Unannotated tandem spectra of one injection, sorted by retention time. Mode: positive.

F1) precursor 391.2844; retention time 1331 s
mzs <- c(391.287, 374.227, 373.255, 331.234, 279.733, 279.048, 261.048, 259.996, 257.270, 251.031, 166.961, 148.937, 113.046)
intensities <- c(31, 23, 91, 25, 24, 1000, 224, 31, 21, 37, 238, 979, 350)

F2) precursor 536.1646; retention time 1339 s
mzs <- c(503.107, 415.037, 359.029, 344.976, 341.018, 326.966, 299.062, 281.051, 239.095, 225.043, 223.063, 221.084, 184.073, 173.081, 167.055, 149.045, 147.066, 104.107)
intensities <- c(28, 462, 154, 228, 92, 60, 1000, 835, 57, 33, 118, 112, 104, 28, 121, 580, 51, 60)

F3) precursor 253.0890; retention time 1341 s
mzs <- c(236.121, 235.200, 217.141, 210.989, 207.213, 197.169, 195.110, 193.092, 180.094, 179.078, 175.178, 171.047, 169.121, 151.097, 147.106, 141.064, 136.970, 135.106, 132.981, 123.085, 121.016, 59.064)
intensities <- c(37, 1000, 262, 745, 101, 81, 455, 139, 22, 20, 30, 20, 118, 66, 35, 50, 42, 32, 32, 49, 37, 173)

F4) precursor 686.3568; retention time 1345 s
mzs <- c(616.289, 589.329, 546.347, 487.277, 479.143, 431.086, 430.084, 429.089, 402.987, 391.464, 361.026, 360.029, 359.028, 357.069, 356.069, 355.069, 343.016, 342.016, 341.018, 340.706, 299.060, 287.005, 285.009, 281.050, 239.093, 225.042, 223.080, 221.084, 184.073, 169.840, 149.044, 116.887, 104.107, 91.057)
intensities <- c(66, 66, 77, 385, 57, 233, 87, 143, 86, 73, 551, 281, 511, 234, 137, 353, 267, 168, 311, 68, 123, 103, 94, 79, 139, 275, 99, 279, 1000, 60, 351, 54, 143, 55)

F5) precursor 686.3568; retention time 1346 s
mzs <- c(669.449, 668.463, 653.174, 651.570, 642.618, 641.390, 640.096, 628.383, 627.539, 625.879, 623.495, 605.590, 604.011, 588.536, 587.618, 568.559, 563.608, 547.284, 546.381, 545.640, 501.470, 459.327, 432.134, 431.113, 430.106, 429.099, 371.078, 357.153, 356.087, 355.080, 343.076, 342.074, 341.105, 266.940, 220.974, 184.054)
intensities <- c(780, 293, 48, 55, 40, 97, 27, 51, 64, 36, 149, 42, 24, 39, 42, 29, 33, 32, 488, 125, 33, 65, 108, 1000, 380, 406, 100, 120, 70, 125, 94, 73, 91, 38, 49, 71)

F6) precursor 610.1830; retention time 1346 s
mzs <- c(418.995, 415.036, 400.985, 355.070, 344.977, 299.062, 285.010, 281.051, 266.999, 239.095, 225.043, 221.084, 193.123, 185.077, 184.073, 167.056, 149.045)
intensities <- c(63, 86, 116, 1000, 50, 186, 284, 156, 51, 129, 28, 272, 23, 78, 387, 25, 168)

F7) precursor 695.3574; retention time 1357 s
mzs <- c(686.894, 678.573, 677.358, 660.047, 651.457, 650.502, 639.235, 637.442, 636.631, 634.487, 632.571, 631.592, 628.733, 622.361, 620.399, 619.374, 613.528, 608.448, 597.461, 594.468, 593.227, 592.285, 571.459, 562.947, 554.519, 552.646, 537.419, 520.478, 510.573, 463.550, 451.271, 445.199, 433.371, 417.211, 311.242, 184.073)
intensities <- c(339, 203, 1000, 192, 148, 383, 201, 312, 200, 133, 455, 182, 175, 158, 135, 179, 99, 113, 268, 179, 253, 215, 149, 138, 208, 576, 117, 132, 361, 193, 159, 141, 152, 114, 142, 288)

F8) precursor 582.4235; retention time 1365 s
mzs <- c(565.470, 564.373, 552.789, 546.390, 537.429, 527.260, 526.195, 525.250, 524.418, 523.563, 522.281, 519.530, 506.434, 501.521, 483.503, 441.459, 439.426, 433.286, 397.388, 371.164, 283.946)
intensities <- c(110, 198, 29, 28, 197, 128, 981, 125, 1000, 27, 21, 131, 26, 79, 36, 119, 42, 31, 20, 125, 30)

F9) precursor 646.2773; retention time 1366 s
mzs <- c(637.326, 629.325, 628.353, 627.519, 611.481, 610.411, 603.293, 602.467, 588.514, 587.438, 586.391, 583.479, 569.352, 565.391, 548.487, 544.534, 542.324, 525.186, 507.443, 506.400, 505.414, 485.333, 461.438, 390.328, 389.343, 346.120, 344.135, 307.110, 306.021, 305.007, 289.989, 288.933, 227.014, 225.984, 208.006, 184.022)
intensities <- c(60, 181, 741, 59, 57, 45, 43, 1000, 46, 84, 107, 97, 46, 31, 24, 87, 38, 31, 135, 659, 219, 34, 51, 24, 30, 71, 31, 29, 212, 39, 30, 57, 50, 693, 26, 79)

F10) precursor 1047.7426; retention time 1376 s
mzs <- c(524.371, 506.360, 341.305, 258.110, 184.073, 104.107)
intensities <- c(916, 213, 24, 27, 1000, 724)

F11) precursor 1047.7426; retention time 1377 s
mzs <- c(627.505, 538.502, 524.417, 506.390)
intensities <- c(394, 77, 1000, 141)

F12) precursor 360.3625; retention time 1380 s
mzs <- c(343.263, 342.295, 324.124, 318.108, 315.102, 300.158, 297.981, 297.212, 278.868, 269.143, 268.251, 255.091, 240.262, 239.133, 157.083, 123.039, 119.160, 91.094)
intensities <- c(214, 1000, 24, 28, 744, 45, 27, 182, 28, 45, 400, 38, 37, 40, 32, 24, 42, 40)

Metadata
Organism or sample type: Mus musculus
Instrument: LTQ Orbitrap Velos Pro
Preparation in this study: Lung homogenized in ammonium bicarbonate; MPLEx chloroform/methanol extraction, lipid (organic) phase analysed by LC-MS/MS on LTQ Orbitrap Velos Pro, positive mode.
Time: 1 days
Method: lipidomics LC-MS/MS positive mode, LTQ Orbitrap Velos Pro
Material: lung
Title: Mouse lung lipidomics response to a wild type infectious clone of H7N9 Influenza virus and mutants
